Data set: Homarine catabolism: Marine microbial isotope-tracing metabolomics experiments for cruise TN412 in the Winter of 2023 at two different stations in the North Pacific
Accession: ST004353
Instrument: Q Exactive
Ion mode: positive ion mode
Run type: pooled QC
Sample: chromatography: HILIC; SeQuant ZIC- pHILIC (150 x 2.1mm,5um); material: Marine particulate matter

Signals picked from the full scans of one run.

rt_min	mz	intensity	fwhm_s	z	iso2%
9.25	255.108	4.0e4	15	-	-
9.25	234.185	3.9e4	111	-	-
9.25	315.845	3.4e4	15	-	-
9.26	186.954	1.2e5	26	-	-
9.28	152.047	4.6e4	9	-	-
9.30	124.087	2.6e5	34	1	-
9.30	130.086	2.0e5	12	-	-
9.30	225.983	1.4e5	26	-	-
9.30	98.985	9.7e4	11	-	-
9.30	155.010	9.3e4	10	-	-
9.30	202.967	4.2e4	22	-	-
9.30	252.144	3.7e4	19	-	-
9.31	284.295	7.5e4	128	-	-
9.31	220.118	7.4e4	12	-	-
9.31	114.987	5.3e4	17	-	-
9.31	84.081	4.6e4	14	-	-
9.31	222.134	3.9e4	13	-	-
9.31	109.102	3.7e4	62	-	-
9.31	397.757	3.6e4	15	-	-
9.33	81.045	7.0e4	9	-	-
9.33	168.066	4.8e4	12	-	-
9.33	226.119	4.8e4	13	-	-
9.34	227.980	1.6e5	24	-	-
9.34	200.981	1.4e5	15	-	-
9.34	184.956	1.2e5	22	-	-
9.34	161.096	6.0e4	57	-	-
9.34	228.134	4.7e4	13	-	-
9.34	105.045	4.2e4	22	-	-
9.36	116.985	5.6e4	19	-	-
9.36	140.107	3.2e4	58	-	-
9.36	162.076	3.0e4	15	-	-
9.36	399.755	3.0e4	14	-	-
9.38	283.907	4.0e4	17	-	-
9.38	201.196	3.9e4	28	-	-
9.38	204.965	3.7e4	28	-	-
9.38	187.144	3.3e4	23	-	-
9.38	340.348	3.3e4	57	-	-
9.38	511.749	3.1e4	12	-	-
9.39	174.113	7.7e4	11	-	-
9.39	186.113	3.1e4	10	-	-
9.41	198.124	1.9e5	12	1	-
9.41	113.110	1.3e5	16	-	-
9.41	209.142	6.3e4	11	-	-
9.41	180.159	5.1e4	17	-	-
9.41	127.050	4.9e4	12	-	-
9.41	116.107	4.1e4	65	-	-
9.44	210.145	1.7e5	12	-	-
9.44	154.134	4.5e4	18	-	-
9.44	165.152	3.5e4	12	-	-
9.44	228.123	3.0e4	19	-	-
9.45	134.081	9.1e4	20	-	-
9.45	226.108	5.0e4	33	-	-
9.47	224.095	8.2e4	18	-	-
9.47	213.094	7.2e4	22	-	-
9.47	199.181	4.1e4	26	-	-
9.47	230.248	3.2e4	55	-	-
9.48	288.862	3.2e4	13	-	-
9.50	64.017	8.1e4	97	-	-
9.50	95.050	7.5e4	11	-	-
9.51	96.089	2.5e5	322	-	-
9.53	146.081	1.7e5	15	-	-
9.53	113.110	1.1e5	4	-	-
9.53	356.067	3.6e4	10	-	-
9.53	114.055	3.4e4	13	-	-
9.55	178.107	1.7e5	12	-	-
9.55	288.203	7.1e4	31	-	-
9.55	121.040	5.1e4	10	-	-
9.55	442.192	4.8e4	11	-	-
9.55	225.079	4.2e4	15	-	-
9.55	93.045	3.9e4	19	-	-
9.56	124.041	2.8e5	16	-	-
9.56	414.120	6.8e4	13	-	-
9.56	113.000	4.6e4	7	-	-
9.56	187.037	3.4e4	7	-	-
9.56	112.421	3.1e4	28	-	-
9.58	196.097	7.6e4	11	-	-
9.58	170.118	6.1e4	12	-	-
9.58	414.162	4.7e4	20	-	-
9.58	238.094	4.6e4	14	-	-
9.58	260.197	4.6e4	11	-	-
9.59	102.067	2.6e5	5	-	-
9.59	140.082	2.6e5	4	-	-
9.59	97.077	2.5e5	4	-	-
9.59	137.082	1.6e5	4	-	-
9.59	117.066	1.4e5	5	-	-
9.59	126.066	1.3e5	5	-	-
9.59	85.077	1.3e5	5	-	-
9.59	89.072	1.2e5	4	-	-
9.59	128.082	1.0e5	5	-	-
9.59	123.067	1.0e5	7	-	-
9.59	165.067	1.0e5	40	-	-
9.59	154.098	9.6e4	6	-	-
9.59	99.067	9.1e4	5	-	-
9.59	179.093	8.6e4	5	-	-
9.59	136.087	8.5e4	5	-	-
9.59	131.082	8.3e4	5	-	-
9.59	100.051	7.8e4	5	-	-
9.59	87.092	6.4e4	10	-	-
9.59	163.098	4.5e4	5	-	-
9.59	206.103	4.1e4	5	-	-
9.59	175.098	4.0e4	6	-	-
9.59	91.051	3.9e4	13	-	-
9.59	159.076	3.6e4	14	-	-
9.59	196.064	3.6e4	9	-	-
9.59	136.062	3.2e4	10	-	-
9.59	313.996	3.1e4	7	-	-
9.59	282.030	3.0e4	5	-	-
9.59	414.197	3.0e4	8	-	-
9.61	240.109	1.9e5	15	1	-
9.61	260.113	1.6e5	12	-	-
9.61	248.860	4.0e4	16	-	-
9.61	215.088	3.4e4	21	-	-
9.62	244.095	6.4e4	14	-	-
9.64	146.118	5.9e4	16	-	-
9.64	67.055	4.9e4	107	-	-
9.64	339.264	4.8e4	38	-	-
9.64	60.058	4.4e4	39	-	-
9.64	160.133	2.9e4	12	-	-
9.65	158.118	2.1e5	12	-	-
9.65	192.123	1.7e5	15	-	-
9.65	81.045	9.4e4	20	-	-
9.65	411.109	6.5e4	13	-	-
9.65	118.078	3.0e4	7	-	-
9.67	436.144	6.1e4	18	-	-
9.67	118.075	5.3e4	11	-	-
9.67	262.091	4.1e4	12	-	-
9.67	102.022	3.8e4	27	-	-
9.67	121.088	2.9e4	11	-	-
9.68	117.068	1.2e5	12	-	-
9.68	62.982	1.1e5	19	-	-
9.68	294.952	5.8e4	23	-	-
9.70	151.098	2.5e5	6	-	-
9.70	126.066	2.4e5	4	-	-
9.70	136.087	2.3e5	7	-	-
9.70	123.067	2.1e5	4	-	-
9.70	125.082	1.8e5	4	-	-
9.70	113.071	1.8e5	4	-	-
9.70	85.077	1.7e5	4	-	-
9.70	111.092	1.7e5	8	-	-
9.70	170.093	1.6e5	4	-	-
9.70	102.067	1.6e5	9	-	-
9.70	109.076	1.5e5	4	-	-
9.70	146.076	1.4e5	7	-	-
9.70	87.092	1.4e5	4	-	-
9.70	117.066	1.4e5	5	-	-
9.70	208.119	1.4e5	4	-	-
9.70	166.098	1.3e5	4	-	-
9.70	152.082	1.3e5	6	-	-
9.70	128.082	1.3e5	7	-	-
9.70	138.055	1.3e5	4	-	-
9.70	138.066	1.3e5	4	-	-
9.70	114.066	1.1e5	7	-	-
9.70	220.119	1.1e5	6	-	-
9.70	165.114	1.1e5	4	-	-
9.70	100.051	1.1e5	5	-	-
9.70	127.087	9.6e4	6	-	-
9.70	202.108	9.6e4	4	-	-
9.70	176.093	8.7e4	5	-	-
9.70	146.980	8.6e4	27	-	-
9.70	188.093	8.5e4	6	-	-
9.70	195.123	7.9e4	4	-	-
9.70	96.056	6.4e4	11	-	-
9.70	111.067	6.2e4	8	-	-
9.70	181.031	5.6e4	20	-	-
9.70	123.056	5.5e4	5	-	-
9.70	99.092	4.3e4	8	-	-
9.70	228.124	3.9e4	7	-	-
9.70	227.114	3.6e4	8	-	-
9.70	96.045	3.3e4	19	-	-
9.70	120.056	3.2e4	10	-	-
9.70	245.150	3.2e4	40	-	-
9.70	202.922	3.1e4	9	-	-
9.70	105.069	3.0e4	12	-	-
9.72	174.039	5.3e4	17	-	-
9.72	170.058	5.1e4	14	-	-
9.72	250.858	4.5e4	11	-	-
9.72	121.081	3.8e4	11	-	-
9.73	122.085	2.1e5	11	-	-
9.73	194.118	1.4e5	102	-	-
9.73	186.944	1.2e5	16	-	-
9.73	424.104	5.8e4	14	-	-
9.73	212.033	4.3e4	13	-	-
9.75	316.189	3.5e4	20	-	-
9.75	368.098	3.5e4	22	-	-
9.75	135.102	3.2e4	37	-	-
9.76	309.041	2.4e5	111	-	-
9.76	306.081	1.9e5	10	-	-
9.76	113.110	1.2e5	10	-	-
9.76	120.066	4.6e4	16	-	-
9.76	222.113	3.5e4	36	-	-
9.76	168.946	3.1e4	12	-	-
9.76	354.099	3.0e4	27	-	-
9.78	193.095	5.5e4	8	-	-
9.78	226.937	4.7e4	10	-	-
9.79	284.099	2.0e5	13	1	-
9.79	191.074	8.0e4	12	-	-
9.79	250.051	4.7e4	16	-	-
9.79	252.144	4.6e4	19	-	-
9.81	139.018	2.2e5	29	-	-
9.81	122.007	1.5e5	22	-	-
9.81	120.972	9.1e4	19	-	-
9.81	143.049	8.5e4	49	-	-
9.81	274.057	4.7e4	6	-	-
9.81	259.148	3.6e4	32	-	-
9.81	315.159	2.9e4	8	-	-
9.83	60.065	1.0e5	144	-	-
9.83	95.050	7.1e4	14	-	-
9.83	275.091	5.4e4	33	-	-
9.83	184.108	3.2e4	8	-	-
9.84	438.160	2.9e5	15	-	-
9.84	100.025	1.8e5	54	-	-
9.86	234.134	5.7e4	17	-	-
9.86	341.104	4.8e4	16	-	-
9.86	318.112	3.2e4	13	-	-
9.87	187.108	6.4e4	14	-	-
9.87	84.012	6.2e4	45	-	-
9.87	112.175	4.7e4	5	-	-
9.87	399.109	3.6e4	26	-	-
9.87	116.002	3.0e4	7	-	-
9.87	153.139	2.9e4	12	-	-
9.89	146.081	2.2e5	16	-	-
9.89	83.015	6.5e4	16	-	-
9.89	292.036	5.2e4	16	-	-
9.89	282.030	3.0e4	10	-	-
9.89	88.051	3.0e4	20	-	-
9.90	213.094	7.5e4	19	-	-
9.90	109.081	7.2e4	15	-	-
9.90	95.044	6.8e4	36	-	-
9.90	170.048	6.1e4	18	-	-
9.90	142.052	5.4e4	66	-	-
9.90	439.162	5.2e4	13	-	-
9.90	338.056	4.1e4	17	-	-
9.90	111.805	3.3e4	63	-	-
9.92	144.102	1.8e5	12	1	-
9.92	166.065	1.1e5	58	-	-
9.92	186.113	5.9e4	14	-	-
9.92	257.153	4.3e4	28	-	-
9.93	417.181	8.2e4	19	-	-
9.95	157.097	7.5e4	21	-	-
9.95	187.144	3.3e4	17	-	-
9.96	172.133	1.0e5	17	-	-
9.98	177.058	2.2e5	11	-	-
9.98	303.155	1.1e5	14	-	-
9.98	152.074	9.2e4	12	-	-
9.99	144.085	8.8e4	7	-	-
9.99	251.985	7.3e4	21	-	-
10.01	259.129	3.7e4	11	-	-
10.01	84.064	3.6e4	55	-	-
10.03	174.149	2.4e5	13	-	-
10.03	98.985	1.5e5	9	-	-
10.03	101.108	4.7e4	38	-	-
10.03	132.496	3.5e4	5	-	-
10.03	112.421	3.1e4	22	-	-
10.04	141.001	2.8e5	60	-	-
10.04	161.063	1.6e5	13	-	-
10.04	155.011	1.6e5	10	-	-
10.04	198.965	6.1e4	31	-	-
10.04	138.974	5.9e4	9	-	-
10.04	223.097	5.9e4	32	-	-
10.04	241.004	5.8e4	21	-	-
10.06	137.082	2.9e5	5	-	-
10.06	110.072	2.9e5	4	-	-
10.06	80.948	1.9e5	28	-	-
10.06	95.061	1.7e5	13	-	-
10.06	113.071	1.7e5	4	-	-
10.06	122.072	1.6e5	4	-	-
10.06	123.067	1.5e5	4	-	-
10.06	126.066	1.5e5	6	-	-
10.06	117.066	1.4e5	4	-	-
10.06	85.077	1.3e5	6	-	-
10.06	170.092	1.2e5	5	-	-
10.06	89.071	1.2e5	4	-	-
10.06	125.082	1.1e5	4	-	-
10.06	100.040	1.0e5	14	-	-
10.06	176.092	9.3e4	14	-	-
10.06	81.045	8.7e4	41	-	-
10.06	184.074	6.3e4	12	-	-
10.06	131.708	5.8e4	13	-	-
10.06	215.088	4.4e4	12	-	-
10.06	82.066	3.4e4	18	-	-
10.06	114.128	3.3e4	12	-	-
10.07	200.962	4.4e4	39	-	-
10.07	142.007	4.1e4	9	-	-
10.09	113.109	1.3e5	17	-	-
10.09	98.097	8.1e4	86	-	-
10.09	82.946	7.6e4	28	-	-
10.09	261.039	5.1e4	28	-	-
10.09	102.128	3.3e4	14	-	-
10.10	144.079	2.9e5	11	-	-
10.10	90.092	1.1e5	109	-	-
10.10	146.092	8.2e4	8	-	-
10.10	218.114	6.4e4	20	-	-
10.10	271.129	3.0e4	10	-	-
10.12	166.046	1.2e5	120	-	-
10.12	189.123	6.7e4	22	-	-
10.12	130.086	3.7e4	16	-	-
10.12	60.058	3.6e4	12	-	-
10.13	200.981	1.6e5	32	-	-
10.13	136.076	1.4e5	17	-	-
10.13	151.042	8.6e4	13	-	-
10.13	93.055	6.9e4	12	-	-
10.13	226.180	3.5e4	31	-	-
10.13	222.113	3.0e4	18	-	-
10.15	255.107	2.4e5	11	-	-
10.15	165.055	1.2e5	13	-	-
10.15	157.939	6.5e4	17	-	-
10.15	119.049	5.7e4	12	-	-
10.15	132.021	3.8e4	6	-	-
10.16	113.109	1.2e5	7	-	-
10.16	97.029	3.6e4	5	-	-
10.16	227.185	3.2e4	10	-	-
10.16	238.111	3.0e4	9	-	-
10.18	188.092	9.6e4	11	-	-
10.18	94.547	5.8e4	5	-	-
10.18	215.050	5.8e4	12	-	-
10.18	85.029	4.4e4	11	-	-
10.18	123.067	3.3e4	8	-	-
10.19	95.050	1.2e5	32	-	-
10.19	94.546	6.4e4	32	-	-
10.19	250.129	5.4e4	22	-	-
10.21	213.094	9.2e4	39	-	-
10.21	290.269	3.9e4	18	-	-
10.21	142.086	3.5e4	25	-	-
10.21	102.128	3.0e4	17	-	-
10.22	124.041	2.1e5	36	-	-
10.22	288.203	2.9e4	9	-	-
10.24	111.805	3.4e4	67	-	-
10.25	148.043	1.7e5	10	-	-
10.25	261.145	4.2e4	20	-	-
10.25	107.071	3.7e4	8	-	-
10.27	270.148	6.3e4	31	-	-
10.29	256.082	5.0e4	13	-	-
10.30	165.114	3.6e4	11	-	-
10.32	170.048	1.8e5	9	-	-
10.32	167.106	8.6e4	13	-	-
10.32	152.047	5.3e4	7	-	-
10.32	168.103	4.2e4	9	-	-
10.33	169.106	1.4e5	11	-	-
10.35	161.092	7.4e4	14	-	-
10.35	144.066	4.4e4	12	-	-
10.35	166.103	3.7e4	6	-	-
10.36	163.092	1.1e5	11	-	-
10.36	151.083	6.3e4	12	-	-
10.36	112.051	3.3e4	13	-	-
10.38	168.109	5.8e4	14	-	-
10.38	149.082	4.1e4	15	-	-
10.38	181.069	3.7e4	15	-	-
10.39	233.125	1.2e5	13	-	-
10.39	63.027	1.1e5	13	-	-
10.39	168.069	4.1e4	42	-	-
10.39	128.057	4.1e4	10	-	-
10.39	163.110	4.0e4	17	-	-
10.41	136.047	1.8e5	9	-	-
10.41	137.082	3.5e4	16	-	-
10.41	130.086	2.9e4	15	-	-
10.42	313.176	4.3e4	16	-	-
10.44	148.097	1.4e5	7	-	-
10.44	146.058	1.2e5	9	-	-
10.44	100.040	8.0e4	15	-	-
10.44	180.077	7.2e4	12	-	-
10.44	159.031	5.7e4	93	-	-
10.44	159.076	4.1e4	7	-	-
10.44	392.288	3.0e4	15	-	-
10.45	147.113	3.6e4	19	-	-
10.47	113.110	1.3e5	24	-	-
10.47	174.113	7.4e4	23	-	-
10.47	200.008	4.2e4	11	-	-
10.47	112.175	3.9e4	6	-	-
10.47	87.045	3.4e4	11	-	-
10.47	117.991	3.3e4	14	-	-
10.48	144.102	8.6e4	15	-	-
10.48	157.026	4.4e4	9	-	-
10.48	153.139	3.5e4	42	-	-
10.48	103.051	3.5e4	27	-	-
10.50	191.074	9.7e4	12	-	-
10.51	201.052	1.1e5	9	-	-
10.51	471.557	3.0e4	4	-	-
10.51	313.143	2.9e4	6	-	-
10.53	141.001	2.8e5	28	-	-
10.53	182.094	1.9e5	12	-	-
10.53	182.060	1.2e5	9	-	-
10.53	130.063	1.0e5	12	-	-
10.53	135.102	3.2e4	33	-	-
10.53	274.187	2.9e4	9	-	-
10.55	127.016	4.7e4	10	-	-
10.56	96.045	4.8e4	33	-	-
10.56	274.274	3.5e4	24	-	-
10.56	112.421	3.2e4	21	-	-
10.58	112.062	8.6e4	12	-	-
10.58	722.017	6.1e4	57	-	-
10.58	210.058	4.6e4	75	-	-
10.58	133.061	3.4e4	12	-	-
10.58	97.040	3.4e4	29	-	-
10.58	69.045	3.2e4	12	-	-
10.58	199.169	3.0e4	17	-	-
10.59	189.076	2.3e5	9	1	-
10.59	223.063	7.7e4	10	-	-
10.59	93.022	5.2e4	33	-	-
10.59	199.181	4.1e4	11	-	-
10.59	149.027	4.0e4	13	-	-
